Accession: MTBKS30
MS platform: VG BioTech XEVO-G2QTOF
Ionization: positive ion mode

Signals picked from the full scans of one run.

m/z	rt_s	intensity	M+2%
263.017	56	3.5e3	-
261.038	56	2.6e3	-
121.029	56	2.4e3	-
193.071	57	4.1e4	2
139.039	57	1.4e4	-
228.051	57	3.3e3	-
129.055	57	1.8e4	-
83.050	57	2.5e3	-
70.066	57	2.1e3	-
85.029	57	2.0e3	-
97.029	57	1.6e3	-
187.108	57	5.2e3	-
127.039	57	4.2e3	-
325.114	57	2.7e3	-
205.119	57	2.2e3	-
136.075	57	2.1e3	-
145.050	57	2.1e3	-
112.076	57	3.1e3	-
175.061	57	2.6e3	-
160.134	57	2.3e3	-
175.108	57	2.0e4	-
132.139	57	1.1e4	-
136.062	57	1.7e3	-
124.040	58	2.1e3	-
130.123	58	9.9e3	-
381.080	58	2.8e4	-
396.035	58	1.9e3	-
174.076	58	2.5e3	-
147.077	58	4.3e3	-
664.119	58	2.0e3	-
130.087	59	1.8e3	-
460.203	59	2.0e3	-
189.040	59	1.8e3	-
147.066	59	4.3e3	-
118.087	60	5.9e3	-
277.972	67	1.8e3	-
118.087	72	2.3e3	-
130.123	75	3.4e3	-
132.139	77	6.1e3	-
130.050	84	2.3e3	-
111.008	89	2.7e3	-
147.029	89	2.3e3	-
438.982	90	1.8e3	-
393.984	90	4.8e3	-
139.003	90	7.8e3	-
437.974	90	3.2e3	-
129.019	90	1.1e4	-
157.014	91	3.4e3	-
136.076	106	1.9e3	-
182.082	107	5.4e3	-
165.055	107	3.6e3	-
267.135	108	2.2e3	-
121.065	109	2.0e5	1
138.092	109	2.9e4	-
249.124	111	6.3e3	-
268.105	112	1.9e3	-
132.102	112	1.7e4	-
86.097	113	4.0e3	-
232.098	114	2.1e3	-
152.057	115	2.3e3	-
125.066	116	2.1e3	-
620.218	116	3.5e3	5
619.215	117	1.1e4	-
297.146	117	3.1e3	-
265.137	117	1.9e3	-
265.135	118	1.8e3	-
264.134	119	3.3e3	-
552.176	120	1.8e3	13
247.108	121	2.2e3	-
211.600	121	2.3e3	-
168.102	123	3.1e3	-
151.076	123	1.2e4	-
158.962	124	1.8e3	-
637.225	125	2.7e3	-
281.114	127	8.7e3	-
308.197	127	3.3e3	-
88.113	128	2.3e3	-
249.124	129	1.3e4	-
413.192	130	3.2e3	-
265.137	131	1.7e3	-
253.155	131	2.0e3	-
258.129	131	1.8e3	-
251.140	133	8.4e4	-
252.143	133	1.4e4	1
163.039	133	2.7e3	-
234.113	133	2.7e3	-
264.129	135	2.6e3	-
279.135	135	1.8e3	-
425.165	136	1.9e3	-
131.050	137	2.2e3	-
166.087	137	5.0e4	-
120.081	137	3.1e4	-
385.177	137	2.3e3	-
425.162	138	2.7e3	-
413.192	138	2.4e3	-
603.219	140	1.1e4	10
601.203	140	2.7e3	-
316.166	140	1.9e3	-
635.246	140	1.8e3	-
334.175	142	1.8e3	-
293.613	142	3.4e3	-
280.138	143	3.0e3	-
279.135	143	1.7e4	-
251.426	145	1.4e4	-
502.274	145	4.0e3	-
221.128	145	2.1e3	-
251.140	145	9.8e5	-
163.039	145	2.0e4	-
251.466	145	5.1e3	-
234.113	145	3.5e4	-
501.271	145	1.4e4	-
253.145	145	1.8e4	-
250.129	145	6.7e3	-
220.119	146	3.6e3	-
203.140	148	9.1e3	-
186.113	148	2.1e3	-
249.124	149	2.6e4	-
232.098	149	2.8e3	-
218.121	149	1.7e3	-
125.066	149	2.7e3	-
263.140	150	2.2e3	-
218.119	150	4.1e3	-
147.045	150	4.3e3	-
235.145	150	6.1e4	-
263.138	151	1.7e3	-
334.177	151	2.2e3	-
158.962	153	1.7e3	-
425.165	154	2.7e3	-
630.240	154	1.9e3	-
633.230	154	3.4e3	-
792.294	154	2.6e3	-
317.163	155	2.4e3	-
240.610	156	2.3e3	-
281.150	158	8.0e4	2
499.255	158	2.4e3	-
193.050	158	1.0e4	-
241.618	158	9.5e3	-
541.268	158	1.7e3	-
250.131	158	2.2e4	-
247.108	158	3.6e3	-
242.120	158	2.9e3	-
178.050	160	1.8e4	-
311.160	160	2.5e3	-
248.128	160	2.5e3	-
177.055	161	8.1e3	-
265.155	161	8.0e4	2
604.222	161	2.1e3	-
603.218	162	6.0e3	-
235.144	162	5.1e4	-
193.050	162	1.1e4	-
281.150	162	1.2e5	2
279.134	162	2.2e4	-
147.044	162	2.6e3	-
218.118	162	3.6e3	-
280.140	162	8.2e3	-
346.132	165	7.9e3	-
328.123	166	2.4e3	-
602.210	167	1.7e3	-
293.162	167	4.9e3	-
189.075	168	8.2e3	-
205.098	168	2.4e4	-
146.061	168	2.0e3	-
188.071	168	6.4e4	-
206.101	168	3.2e3	-
331.177	168	4.7e3	-
792.296	169	1.9e3	-
311.161	169	4.1e3	-
603.218	170	2.1e3	10
499.256	170	5.2e3	-
242.120	170	4.4e3	-
490.176	171	1.7e3	-
250.132	171	3.4e4	-
617.229	171	1.9e3	-
233.105	171	2.4e3	-
241.618	171	1.5e4	-
617.238	172	1.8e3	-
265.155	173	1.4e5	-
248.129	173	4.5e3	-
177.055	173	1.0e4	-
456.182	173	3.1e3	-
266.158	173	2.4e4	-
425.166	175	2.2e3	-
461.192	176	2.5e3	-
602.209	177	1.9e3	-
601.204	177	4.7e3	-
207.102	177	3.1e3	-
347.172	177	3.8e3	6
468.186	177	2.5e3	-
158.962	178	1.8e3	-
633.229	178	2.4e3	-
424.670	179	1.9e3	-
425.166	179	2.1e3	-
425.166	180	1.9e3	-
426.174	180	2.7e3	-
499.255	181	1.7e3	-
242.120	181	1.7e3	-
456.180	182	2.1e3	-
309.091	183	4.3e3	11
603.219	183	1.9e4	9
265.154	183	2.6e3	-
957.313	184	2.5e3	12
393.059	184	5.5e3	-
560.113	184	4.4e3	-
165.045	185	2.6e3	-
400.161	185	1.8e3	-
357.109	185	3.2e3	-
163.039	185	1.9e5	-
355.103	185	7.8e4	-
181.050	185	1.9e3	-
169.050	185	1.6e3	-
559.111	185	1.4e4	-
337.092	185	1.9e3	-
736.158	185	1.6e3	-
164.043	185	2.1e4	-
145.029	185	2.0e3	-
356.107	185	1.5e4	-
1116.201	185	1.8e3	-
391.101	186	2.8e3	-
353.088	186	5.4e3	-
251.140	186	2.3e3	-
295.130	187	1.7e3	-
219.150	187	7.1e3	-
468.216	188	2.8e3	-
322.124	188	2.5e3	-
257.140	188	2.3e3	-
200.129	189	2.6e3	-
217.156	189	1.6e4	-
470.229	189	5.8e3	-
471.232	190	1.9e3	-
631.181	190	2.8e3	-
601.205	190	1.9e3	-
361.188	191	4.5e3	-
345.157	191	2.6e3	-
363.168	191	5.9e3	-
631.189	191	3.0e3	-
209.118	192	2.1e3	-
474.178	193	2.5e3	-
250.132	194	1.7e3	-
217.155	195	5.2e4	-
200.129	195	8.0e3	-
171.149	195	2.0e3	-
472.245	197	3.1e3	-
134.060	198	2.2e3	-
430.209	199	2.2e3	-
248.093	200	8.4e3	-
407.140	201	1.8e3	-
227.129	202	4.5e3	-
209.118	202	3.1e3	-
427.138	202	1.7e3	-
355.103	203	2.5e3	-
163.039	203	2.4e4	-
193.050	204	6.3e3	-
353.085	204	1.9e3	-
385.113	204	2.4e3	-
179.034	204	3.2e3	-
164.043	204	2.6e3	-
383.098	204	3.0e3	-
603.220	205	4.0e4	9
957.315	205	1.7e3	-
504.188	205	2.0e3	-
643.172	207	4.4e3	12
342.134	207	2.0e3	-
625.161	207	2.5e3	-
240.160	208	2.3e3	-
211.134	208	5.0e3	-
207.139	209	5.8e3	-
421.147	209	2.0e3	16
502.254	209	2.0e3	-
444.225	210	2.0e3	-
339.108	211	5.5e3	-
214.103	211	1.7e3	-
147.044	211	1.6e4	-
235.181	212	5.0e4	2
627.177	212	2.6e3	14
609.166	212	2.4e3	-
337.099	213	1.7e3	-
216.124	214	1.7e3	-
163.040	214	1.4e4	-
337.093	214	3.6e3	-
158.962	216	1.8e3	-
604.222	218	4.7e3	-
603.219	218	1.4e4	-
316.166	219	1.6e4	3
932.241	220	2.8e3	19
666.222	220	2.1e3	-
177.055	222	3.9e3	-
219.150	223	6.1e4	1
202.123	223	9.2e3	-
193.050	224	2.0e3	-
383.098	224	2.2e3	-
209.118	225	2.6e3	-
617.236	225	2.1e3	-
97.028	226	2.0e3	-
448.103	226	2.8e3	-
619.243	226	3.2e3	-
145.050	226	2.6e3	-
842.288	226	1.9e3	-
295.103	226	1.2e4	-
440.248	226	3.6e3	-
163.060	226	2.3e3	-
427.145	226	3.4e3	-
689.287	226	2.2e3	-
619.744	226	2.0e3	-
265.092	227	4.1e3	-
395.191	227	3.7e3	-
97.029	227	2.1e3	-
133.050	227	2.0e3	-
433.147	227	1.4e4	12
816.333	227	2.0e3	-
527.235	227	3.6e3	-
789.374	227	2.3e3	-
620.243	227	2.2e3	-
127.039	227	1.9e3	-
233.139	227	1.7e3	-
412.217	227	1.4e4	-
263.149	227	4.6e3	-
241.071	227	2.1e3	-
259.081	227	4.5e3	-
224.165	228	4.3e3	-
147.044	228	9.6e3	-
316.166	229	6.6e3	-
650.222	230	4.5e3	-
284.129	231	4.2e3	-
158.961	232	1.6e3	-
572.272	232	1.9e3	-
503.189	233	1.8e3	-
648.211	233	3.0e4	-
777.253	233	3.4e3	-
611.166	234	1.7e3	-
611.161	235	1.9e3	-
314.139	235	6.7e3	-
627.175	236	5.9e3	16
834.275	239	2.6e3	-
344.150	240	5.5e3	-
581.151	241	1.9e3	-
284.129	241	1.8e4	3
652.243	241	5.3e3	-
446.181	242	1.0e4	6
777.254	242	9.2e3	-
778.257	243	3.6e3	-
465.104	245	2.7e3	-
303.051	245	5.2e3	-
476.192	245	5.2e3	6
697.226	246	2.9e3	-
897.194	246	1.8e3	-
449.108	247	9.5e4	5
287.056	247	7.5e3	4
897.208	247	2.8e3	20
314.139	249	2.1e3	-
625.161	249	2.1e3	19
643.171	250	3.5e3	-
506.203	252	7.4e3	-
344.150	252	3.6e3	-
834.272	253	1.9e3	-
636.248	255	3.2e3	-
312.124	256	5.8e3	-
628.180	257	3.4e3	-
209.155	257	3.3e3	-
609.166	257	9.9e3	-
627.176	258	1.1e4	-
529.209	258	2.7e3	-
650.225	260	2.4e3	-
298.108	260	3.4e3	-
650.230	260	2.7e3	-
342.134	262	2.1e3	-
652.242	263	1.9e3	16
648.212	266	7.7e4	14
209.155	267	2.3e3	-
604.259	268	4.5e3	27
433.114	269	9.9e3	5
606.270	269	1.9e3	-
836.282	269	1.8e3	7
834.276	270	1.1e4	-
630.202	271	2.4e4	13
618.240	271	2.1e3	-
664.209	271	2.1e3	-
637.252	271	4.9e3	-
594.310	271	2.1e3	-
636.249	272	1.4e4	-
638.255	272	1.8e3	-
191.144	272	2.3e3	-
606.263	272	2.1e3	-
777.255	273	1.3e4	15
464.128	274	2.3e3	-
463.124	275	1.0e4	-
836.280	275	1.8e3	-
834.275	275	1.0e4	-
705.233	276	3.2e3	-
650.230	276	1.7e3	-
650.233	278	1.7e3	-
777.253	279	1.2e4	-
778.257	280	5.2e3	12
651.228	280	2.2e3	-
630.201	280	2.4e4	-
632.215	280	2.4e4	12
648.211	280	3.1e4	27
509.182	280	3.0e3	-
449.108	281	1.8e3	-
664.208	281	2.4e3	-
637.251	283	1.9e3	-
